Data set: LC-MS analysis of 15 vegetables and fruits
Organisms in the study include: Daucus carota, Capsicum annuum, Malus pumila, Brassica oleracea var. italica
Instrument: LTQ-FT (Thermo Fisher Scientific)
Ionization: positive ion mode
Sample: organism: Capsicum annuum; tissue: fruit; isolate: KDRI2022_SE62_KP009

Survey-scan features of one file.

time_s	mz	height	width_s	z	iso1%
4667	696.419	2.6e4	20	-	-
4667	701.373	1.8e4	21	-	-
4667	610.567	1.2e4	133	-	-
4678	674.481	1.2e4	61	-	-
4704	494.324	4.9e4	27	1	28
4714	284.331	2.2e4	21	-	-
4718	337.273	5.1e4	25	1	19
4718	955.576	4.4e4	16	-	-
4718	599.406	2.6e4	20	1	42
4722	332.331	8.7e4	20	1	25
4722	614.739	1.8e4	108	-	-
4726	962.245	1.2e4	48	-	-
4730	747.086	1.5e4	80	-	-
4734	610.566	1.1e4	40	-	-
4753	426.106	3.1e4	23	-	-
4753	442.080	2.5e4	23	-	-
4753	344.103	1.1e4	23	-	-
4762	297.242	1.2e4	55	-	-
4762	672.419	1.2e4	18	-	-
4785	358.367	1.4e5	19	1	24
4785	381.243	2.0e4	406	-	-
4799	955.578	3.9e4	22	1	56
4799	494.323	3.5e4	31	1	24
4799	337.273	1.4e4	17	-	-
4803	402.394	3.0e4	22	-	-
4803	314.342	2.2e4	17	-	-
4807	343.266	5.4e4	378	1	21
4807	325.255	1.2e4	354	-	-
4812	612.645	1.7e4	157	-	-
4812	383.259	1.3e4	254	-	-
4821	374.363	2.7e4	16	-	-
4821	372.028	2.5e4	21	-	-
4821	397.218	1.8e4	398	-	-
4821	374.025	1.8e4	21	-	-
4833	359.261	2.1e4	727	1	18
4848	772.431	1.2e4	41	-	-
4852	1067.592	4.8e4	28	1	67
4852	843.094	2.4e4	167	-	-
4852	674.482	1.8e4	65	-	-
4852	819.545	1.7e4	18	-	-
4852	962.238	1.7e4	31	-	-
4852	1056.595	1.6e4	15	-	-
4852	610.244	1.4e4	28	-	-
4855	335.258	1.0e5	22	1	23
4855	1029.637	9.7e4	15	1	62
4855	261.221	9.1e4	22	1	21
4855	534.294	5.4e4	22	2	58
4855	791.450	5.3e4	19	2	85
4855	585.374	4.9e4	22	1	37
4855	1011.625	4.3e4	15	-	-
4855	677.373	4.1e4	34	1	34
4855	542.281	4.0e4	22	2	64
4855	673.219	3.3e4	341	-	-
4855	659.364	3.2e4	15	-	-
4855	750.204	3.0e4	18	-	-
4855	560.379	3.0e4	22	-	-
4855	279.231	1.8e4	22	-	-
4855	610.564	1.8e4	55	-	-
4855	297.650	1.6e4	15	-	-
4855	285.124	1.4e4	28	-	-
4855	613.690	1.4e4	47	-	-
4855	847.066	1.4e4	37	-	-
4855	670.707	1.3e4	47	-	-
4855	243.211	1.2e4	18	-	-
4858	546.363	1.0e5	22	1	34
4858	1049.105	3.8e4	15	2	64
4858	677.021	3.3e4	323	-	-
4858	799.437	3.0e4	22	2	84
4858	1082.547	2.0e4	19	1	84
4858	568.233	1.9e4	28	-	-
4858	805.559	1.7e4	22	1	42
4858	964.827	1.6e4	106	-	-
4858	394.296	1.4e4	21	-	-
4861	326.377	1.5e4	15	-	-
4861	615.791	1.3e4	58	-	-
4861	660.404	1.2e4	25	-	-
4864	967.421	1.4e4	44	-	-
4870	376.287	1.6e4	527	-	-
4873	672.417	5.5e4	22	1	34
4873	655.388	2.9e4	22	-	-
4873	485.287	2.6e4	98	1	30
4876	693.348	1.6e4	19	-	-
4876	331.284	1.4e4	16	-	-
4886	381.243	1.7e4	52	-	-
4900	397.217	1.5e4	52	1	24
4925	1051.617	7.2e4	25	1	54
4925	546.363	3.5e4	21	-	-
4925	671.962	1.9e4	75	-	-
4925	748.641	1.7e4	33	-	-
4925	964.825	1.6e4	166	-	-
4928	537.303	1.5e5	33	1	26
4928	515.321	1.4e5	25	1	27
4928	1039.672	1.1e5	21	1	53
4928	1056.637	6.1e4	21	1	48
4928	497.310	4.9e4	25	1	28
4928	261.221	3.6e4	25	-	-
4928	675.749	2.7e4	259	-	-
4928	558.295	2.5e4	29	-	-
4928	1067.589	2.5e4	21	-	-
4928	1072.614	2.4e4	21	1	71
4928	1046.664	2.3e4	17	-	-
4928	612.645	2.0e4	54	-	-
4928	335.258	1.4e4	25	-	-
4928	615.786	1.2e4	37	-	-
4931	583.414	6.6e4	21	1	47
4931	750.203	2.2e4	279	-	-
4931	614.076	1.8e4	68	-	-
4931	884.489	1.8e4	17	-	-
4942	454.292	1.4e4	19	-	-
4954	360.362	3.5e4	21	-	-
4976	433.258	4.1e4	28	1	23
4976	455.240	3.1e4	28	1	25
4976	471.215	2.1e4	33	-	-
4976	450.286	1.3e4	24	-	-
4976	329.268	1.2e4	23	-	-
4980	508.346	1.6e4	23	-	-
4991	381.243	1.8e4	193	-	-
5004	338.138	4.0e4	21	1	25
5004	827.469	1.9e4	25	-	-
5009	397.217	1.7e4	148	-	-
5021	433.258	2.5e4	29	1	33
5021	450.286	1.8e4	29	-	-
5025	471.213	1.9e4	33	1	27
5025	748.640	1.6e4	60	-	-
5029	1039.673	1.2e5	25	1	51
5029	558.295	5.3e4	25	1	25
5029	542.321	4.3e4	29	1	31
5033	341.250	6.3e4	830	1	22
5033	360.362	2.8e4	18	-	-
5033	673.219	2.7e4	72	-	-
5037	843.094	1.6e4	169	-	-
5037	674.482	1.6e4	172	-	-
5037	962.243	1.2e4	55	-	-
5042	973.626	4.6e4	20	-	-
5050	907.578	6.5e4	22	1	47
5053	313.273	1.3e4	21	-	-
5064	423.274	2.0e4	26	-	-
5083	595.287	1.4e5	40	1	31
5083	577.277	3.4e4	40	1	28
5083	335.258	1.4e4	51	-	-
5087	612.314	2.0e4	35	-	-
5091	843.098	1.2e4	32	-	-
5093	522.282	3.8e4	36	1	34
5135	652.390	4.4e4	24	1	35
5135	657.345	2.4e4	21	1	36
5135	673.319	1.8e4	17	-	-
5137	371.242	2.8e4	21	1	17
5140	423.274	2.6e4	27	-	-
5161	355.284	1.4e5	26	1	23
5161	499.326	1.2e5	26	1	31
5161	539.319	1.2e5	29	1	30
5161	517.336	4.2e4	22	1	28
5161	1055.651	4.0e4	19	1	60
5161	677.022	2.3e4	114	-	-
5161	337.273	2.2e4	22	-	-
5161	548.379	1.6e4	26	-	-
5161	1050.693	1.2e4	15	1	62
5163	555.292	1.1e5	26	1	32
5163	263.237	2.3e4	22	-	-
5163	1071.627	1.2e4	11	-	-
5166	675.749	1.8e4	30	-	-
5166	614.026	1.5e4	22	-	-
5181	480.308	7.7e4	28	1	27
5202	475.297	1.3e4	122	1	24
5211	675.748	1.8e4	81	-	-
5222	748.640	1.2e4	34	-	-
5228	255.232	1.3e4	38	1	21
5236	539.319	4.6e4	24	1	22
5236	355.284	2.7e4	24	-	-
5236	517.337	1.2e4	19	-	-
5240	534.363	5.7e4	24	1	31
5240	555.292	3.6e4	24	1	33
5265	496.339	3.1e4	37	1	34
5273	750.203	1.3e4	70	-	-
5280	806.487	1.3e4	124	-	-
5319	747.088	1.2e4	50	-	-
5342	297.242	1.4e4	272	-	-
5351	759.445	3.4e4	34	1	40
5351	750.205	1.5e4	57	-	-
5355	758.436	1.6e4	27	-	-
5355	385.258	1.4e4	23	-	-
5362	664.460	1.1e4	39	-	-
5372	425.290	1.7e4	28	1	41
5372	271.227	1.7e4	29	-	-
5384	666.406	2.9e4	24	1	31
5384	385.258	1.6e4	24	-	-
5384	687.333	1.2e4	21	-	-
5387	699.357	1.8e4	21	1	47
5387	671.359	1.3e4	24	-	-
5390	694.401	3.5e4	25	1	36
5390	715.330	1.9e4	25	1	58
5390	413.253	1.6e4	21	-	-
5397	300.289	1.9e4	41	-	-
5404	468.307	1.7e4	27	1	32
5411	510.363	2.0e4	24	-	-
5411	515.319	1.6e4	24	-	-
5411	531.293	1.2e4	17	-	-
5414	748.639	1.2e4	66	-	-
5432	534.295	3.8e4	44	1	28
5432	518.321	3.1e4	44	1	22
